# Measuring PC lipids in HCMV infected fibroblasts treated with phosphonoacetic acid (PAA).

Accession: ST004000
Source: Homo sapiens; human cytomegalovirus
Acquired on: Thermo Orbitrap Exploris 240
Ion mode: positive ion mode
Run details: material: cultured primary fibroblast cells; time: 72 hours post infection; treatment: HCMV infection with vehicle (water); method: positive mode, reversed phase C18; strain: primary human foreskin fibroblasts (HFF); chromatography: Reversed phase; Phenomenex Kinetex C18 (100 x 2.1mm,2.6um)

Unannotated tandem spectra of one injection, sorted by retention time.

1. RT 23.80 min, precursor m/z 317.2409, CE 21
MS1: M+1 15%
203.0853 | 100 / 176.9078 | 16 / 102.1277 | 43 / 60.9489 | 14

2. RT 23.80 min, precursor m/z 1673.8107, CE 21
740.2975 | 22 / 723.1091 | 19 / 497.8961 | 20 / 411.9308 | 19 / 332.9027 | 18 / 309.5735 | 18 / 301.7943 | 20 / 203.7640 | 20 / 203.0857 | 100 / 176.4375 | 17 / 150.6735 | 23

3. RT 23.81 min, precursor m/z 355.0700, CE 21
355.0696 | 100 / 349.0360 | 9 / 203.0854 | 54 / 119.9676 | 10 / 73.0467 | 12

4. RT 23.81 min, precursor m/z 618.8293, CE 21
370.8680 | 98 / 318.0080 | 81 / 233.3876 | 100 / 152.8371 | 82 / 97.3215 | 92 / 94.2746 | 71 / 89.4857 | 94 / 80.6073 | 83 / 78.2302 | 79 / 70.6586 | 81 / 69.5047 | 89 / 68.7126 | 88

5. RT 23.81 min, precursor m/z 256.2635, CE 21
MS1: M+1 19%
256.2634 | 100 / 203.0856 | 7 / 194.0092 | 10 / 186.1101 | 1 / 159.1191 | 1 / 134.9392 | 2 / 103.9357 | 1 / 56.9633 | 1

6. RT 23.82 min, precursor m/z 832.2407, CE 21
832.2407 | 100 / 686.2804 | 5 / 504.1170 | 4 / 430.8328 | 5 / 415.0364 | 8 / 374.7075 | 5 / 355.0698 | 46 / 299.0621 | 16 / 285.0104 | 6 / 281.0521 | 6 / 239.0958 | 7 / 233.2292 | 5 / 221.0847 | 12 / 205.1910 | 4 / 203.0860 | 21 / 132.9037 | 5

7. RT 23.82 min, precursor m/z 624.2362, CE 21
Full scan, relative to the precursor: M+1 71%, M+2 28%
624.2350 | 54 / 509.2117 | 21 / 369.1247 | 22 / 295.1028 | 30 / 239.0954 | 25 / 225.0432 | 29 / 221.0855 | 44 / 203.0856 | 100 / 125.0652 | 18 / 114.0149 | 18 / 107.0895 | 19 / 72.9273 | 22 / 65.8933 | 17

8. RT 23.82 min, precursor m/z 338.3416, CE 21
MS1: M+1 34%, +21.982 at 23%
338.3417 | 100 / 242.4998 | 11 / 187.6332 | 15 / 111.7305 | 15 / 81.9971 | 12

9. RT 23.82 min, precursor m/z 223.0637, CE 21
223.0637 | 100 / 125.0129 | 27

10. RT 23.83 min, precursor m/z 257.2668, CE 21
257.2667 | 100 / 203.0854 | 51 / 195.0129 | 14 / 86.8989 | 5 / 69.9611 | 7

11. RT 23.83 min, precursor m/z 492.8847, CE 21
492.8814 | 30 / 420.3707 | 15 / 202.0781 | 84 / 158.9639 | 38 / 143.9466 | 14 / 102.1277 | 100

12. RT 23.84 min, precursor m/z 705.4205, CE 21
549.3774 | 18 / 401.2202 | 18 / 309.4509 | 14 / 288.5828 | 16 / 219.6635 | 16 / 202.0780 | 100 / 148.6913 | 15 / 123.1974 | 16 / 103.6874 | 16 / 88.3830 | 13 / 76.5519 | 17

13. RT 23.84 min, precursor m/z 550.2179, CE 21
304.6838 | 15 / 220.3649 | 18 / 202.0773 | 100 / 142.5582 | 18 / 135.4644 | 17 / 128.6338 | 15 / 126.6729 | 15 / 71.9109 | 16 / 65.4808 | 18

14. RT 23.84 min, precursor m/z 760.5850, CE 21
760.5837 | 76 / 429.0880 | 24 / 424.2208 | 24 / 417.0335 | 33 / 384.9228 | 22 / 360.0296 | 27 / 359.0283 | 46 / 355.0711 | 30 / 301.0595 | 58 / 300.0632 | 27 / 299.0614 | 78 / 283.0492 | 44 / 281.0521 | 40 / 239.0959 | 28 / 221.0847 | 41 / 202.0772 | 100 / 184.0737 | 79 / 149.0453 | 42 / 103.1306 | 21 / 95.1105 | 20 / 87.0011 | 22

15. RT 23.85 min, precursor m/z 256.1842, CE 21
256.1841 | 100 / 202.0776 | 9 / 194.0092 | 12 / 174.1060 | 1 / 137.8964 | 1 / 115.8432 | 1

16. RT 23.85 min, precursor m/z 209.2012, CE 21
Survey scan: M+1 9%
209.2011 | 100 / 203.0856 | 3 / 202.0775 | 9 / 122.0363 | 2 / 72.0602 | 2

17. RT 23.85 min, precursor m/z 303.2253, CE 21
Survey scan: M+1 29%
202.8165 | 21 / 202.0773 | 100 / 200.1216 | 17 / 102.1278 | 75 / 101.9530 | 19

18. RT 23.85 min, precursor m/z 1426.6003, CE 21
1227.1210 | 18 / 1163.8993 | 16 / 838.6838 | 16 / 629.2318 | 18 / 466.8157 | 17 / 461.1418 | 16 / 243.9774 | 17 / 203.0855 | 20 / 202.0777 | 100

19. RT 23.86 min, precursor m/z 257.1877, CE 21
257.1877 | 100 / 202.0780 | 52 / 196.8035 | 8 / 176.0905 | 8 / 138.8638 | 11

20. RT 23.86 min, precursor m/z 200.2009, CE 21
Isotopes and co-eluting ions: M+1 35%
200.2009 | 100 / 141.9799 | 2 / 140.1434 | 28 / 70.9824 | 2 / 67.8827 | 2

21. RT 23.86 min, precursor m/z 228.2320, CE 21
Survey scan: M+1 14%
228.2321 | 100 / 203.0816 | 6 / 202.0777 | 39 / 195.8834 | 5 / 108.9976 | 6 / 58.0491 | 6 / 51.0068 | 5

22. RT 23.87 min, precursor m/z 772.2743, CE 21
633.8867 | 25 / 462.8948 | 20 / 434.6801 | 18 / 274.6947 | 20 / 222.0766 | 21 / 202.0774 | 100 / 175.1412 | 23 / 83.0692 | 18

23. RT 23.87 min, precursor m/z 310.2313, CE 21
310.2309 | 80 / 259.0090 | 14 / 248.2819 | 15 / 240.0282 | 22 / 207.7973 | 15 / 207.1854 | 44 / 202.0778 | 100 / 130.1120 | 15 / 84.8980 | 15

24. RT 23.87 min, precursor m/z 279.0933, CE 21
279.0936 | 68 / 265.8158 | 10 / 256.8451 | 10 / 251.0711 | 11 / 208.0901 | 11 / 202.0776 | 52 / 201.7673 | 11 / 188.7952 | 10 / 167.0340 | 25 / 149.0235 | 100 / 97.9060 | 10 / 57.0700 | 11

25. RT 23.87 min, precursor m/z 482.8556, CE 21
397.9892 | 16 / 347.9599 | 15 / 273.2734 | 15 / 232.0120 | 16 / 203.0847 | 14 / 202.0780 | 100 / 87.0890 | 14 / 81.9681 | 15 / 67.9856 | 15

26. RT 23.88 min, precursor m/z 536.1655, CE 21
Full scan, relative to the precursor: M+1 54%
536.1649 | 47 / 415.0348 | 26 / 299.0628 | 43 / 281.0522 | 26 / 264.2425 | 19 / 202.0784 | 100 / 196.9380 | 19 / 149.0454 | 19 / 122.1243 | 18 / 106.8918 | 23

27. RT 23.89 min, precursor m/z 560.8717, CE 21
560.8736 | 20 / 504.3076 | 20 / 406.9227 | 17 / 376.7825 | 19 / 252.9473 | 20 / 202.0781 | 100 / 162.1595 | 18 / 158.9644 | 39 / 139.0524 | 18

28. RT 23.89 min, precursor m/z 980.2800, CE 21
980.2784 | 28 / 865.9141 | 23 / 806.3323 | 21 / 768.8532 | 19 / 718.8114 | 18 / 429.0891 | 19 / 203.0860 | 19 / 202.0782 | 100 / 197.1076 | 18 / 159.0602 | 20

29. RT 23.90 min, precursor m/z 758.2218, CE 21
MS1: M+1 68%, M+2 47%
758.2212 | 100 / 559.7628 | 3 / 503.1063 | 17 / 429.0896 | 12 / 415.0358 | 15 / 359.0280 | 14 / 355.0692 | 10 / 341.0179 | 6 / 299.0619 | 22 / 298.9516 | 3 / 281.0509 | 14 / 239.0951 | 5 / 225.0421 | 3 / 221.0844 | 8 / 203.0833 | 2 / 202.0778 | 14 / 167.0551 | 4 / 158.0332 | 3 / 152.9495 | 2 / 149.0452 | 7

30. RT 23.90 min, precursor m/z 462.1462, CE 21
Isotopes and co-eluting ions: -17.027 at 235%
421.7587 | 22 / 400.4122 | 23 / 267.9835 | 26 / 227.9250 | 21 / 202.0778 | 100 / 161.9891 | 22 / 91.8975 | 21 / 51.9354 | 21

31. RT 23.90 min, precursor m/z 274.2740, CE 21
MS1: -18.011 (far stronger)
274.2749 | 100 / 203.0810 | 13 / 202.0782 | 73

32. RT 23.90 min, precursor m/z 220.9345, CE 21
220.9344 | 26 / 203.0840 | 20 / 202.0774 | 100 / 105.8718 | 19 / 90.9764 | 96 / 75.0926 | 21 / 64.0834 | 25

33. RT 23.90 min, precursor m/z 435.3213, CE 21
202.0778 | 100 / 96.8566 | 19 / 89.0284 | 18 / 82.9546 | 20 / 71.9320 | 20

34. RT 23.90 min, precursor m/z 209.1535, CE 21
209.1538 | 91 / 202.0777 | 100 / 191.1059 | 14 / 149.0235 | 18 / 133.8240 | 18 / 84.9271 | 14

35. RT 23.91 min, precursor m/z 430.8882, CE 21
430.8875 | 28 / 340.6980 | 20 / 278.7227 | 23 / 202.0780 | 100 / 169.1933 | 17 / 167.9138 | 18 / 158.9638 | 55 / 128.0430 | 19 / 72.9773 | 20

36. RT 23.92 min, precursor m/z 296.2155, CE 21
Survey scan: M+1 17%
296.2155 | 100 / 207.1855 | 38 / 203.0844 | 5 / 202.0776 | 33 / 186.1846 | 5 / 125.1071 | 25 / 90.9767 | 9

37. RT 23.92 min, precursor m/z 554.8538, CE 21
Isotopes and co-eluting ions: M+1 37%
404.6847 | 89 / 261.8299 | 100 / 223.6759 | 92 / 172.2994 | 85 / 171.3708 | 95 / 154.5301 | 93 / 94.1959 | 99 / 78.9350 | 100

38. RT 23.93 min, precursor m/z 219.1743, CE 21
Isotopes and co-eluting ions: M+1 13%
219.1743 | 100 / 216.1566 | 7 / 159.1059 | 6 / 137.0814 | 7 / 109.8837 | 7 / 60.0285 | 7

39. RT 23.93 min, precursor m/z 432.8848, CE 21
428.9280 | 79 / 361.3652 | 80 / 360.9522 | 95 / 281.2832 | 96 / 211.2420 | 88 / 149.0289 | 99 / 137.8397 | 85 / 110.0261 | 87 / 98.9842 | 100 / 71.0766 | 94

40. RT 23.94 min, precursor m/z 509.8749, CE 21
194.6418 | 93 / 187.7514 | 77 / 185.3915 | 94 / 151.4544 | 90 / 102.1081 | 80 / 86.6018 | 85 / 82.1582 | 95 / 81.8759 | 100 / 73.7425 | 91 / 73.1130 | 75 / 58.2157 | 75

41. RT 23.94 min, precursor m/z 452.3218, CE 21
452.3215 | 95 / 449.2144 | 91 / 342.2483 | 90 / 317.1972 | 87 / 197.2325 | 100 / 172.8243 | 89 / 157.1529 | 85

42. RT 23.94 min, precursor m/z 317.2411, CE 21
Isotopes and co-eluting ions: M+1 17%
225.1652 | 36 / 128.8391 | 33 / 116.9069 | 34 / 105.9694 | 33 / 102.1277 | 100 / 67.9705 | 39 / 60.9544 | 36 / 59.0742 | 32 / 53.9071 | 40

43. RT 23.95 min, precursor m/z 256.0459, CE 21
256.0457 | 100 / 194.0094 | 55 / 108.8934 | 6 / 83.0977 | 7 / 77.9501 | 6

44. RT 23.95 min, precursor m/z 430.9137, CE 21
158.9643 | 100 / 66.9002 | 29 / 52.9939 | 30

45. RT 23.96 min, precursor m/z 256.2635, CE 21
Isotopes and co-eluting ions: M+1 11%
256.2633 | 100 / 225.1111 | 1 / 203.0854 | 8 / 194.0093 | 12 / 141.8279 | 1 / 85.1082 | 1 / 80.8705 | 1 / 63.9469 | 1 / 56.0817 | 1

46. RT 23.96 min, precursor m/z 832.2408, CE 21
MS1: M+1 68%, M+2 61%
832.2405 | 100 / 815.9523 | 7 / 808.8886 | 7 / 762.1416 | 7 / 695.6655 | 6 / 601.7672 | 7 / 498.4639 | 6 / 429.0895 | 9 / 359.0285 | 11 / 355.0704 | 79 / 304.0876 | 7 / 299.0622 | 19 / 281.0518 | 10 / 241.7513 | 6 / 239.0956 | 7 / 225.0434 | 7 / 221.0848 | 18 / 203.0849 | 38 / 149.0451 | 9 / 98.8574 | 7

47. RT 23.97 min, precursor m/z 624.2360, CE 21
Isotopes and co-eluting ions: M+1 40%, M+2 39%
624.2344 | 71 / 471.2994 | 20 / 437.4090 | 16 / 398.4324 | 18 / 304.1382 | 16 / 295.1036 | 26 / 221.0849 | 24 / 203.0856 | 100 / 137.8708 | 15 / 115.0764 | 17 / 97.0808 | 16 / 94.8627 | 17

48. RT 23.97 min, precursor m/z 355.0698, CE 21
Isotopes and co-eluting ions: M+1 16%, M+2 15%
355.0695 | 100 / 348.9516 | 9 / 326.8212 | 10 / 288.2043 | 11 / 285.0097 | 19 / 207.0680 | 12 / 203.0853 | 54 / 143.8211 | 14 / 73.0468 | 11

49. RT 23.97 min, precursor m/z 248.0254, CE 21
248.0254 | 100 / 94.8731 | 14 / 79.9209 | 14 / 65.9548 | 14

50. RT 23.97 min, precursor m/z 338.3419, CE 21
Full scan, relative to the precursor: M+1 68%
338.3413 | 100 / 203.0854 | 93 / 99.0286 | 14 / 97.9793 | 14 / 70.8905 | 12

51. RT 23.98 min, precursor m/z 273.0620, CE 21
227.8479 | 16 / 219.1636 | 14 / 203.0851 | 100 / 79.0225 | 15 / 60.0818 | 13
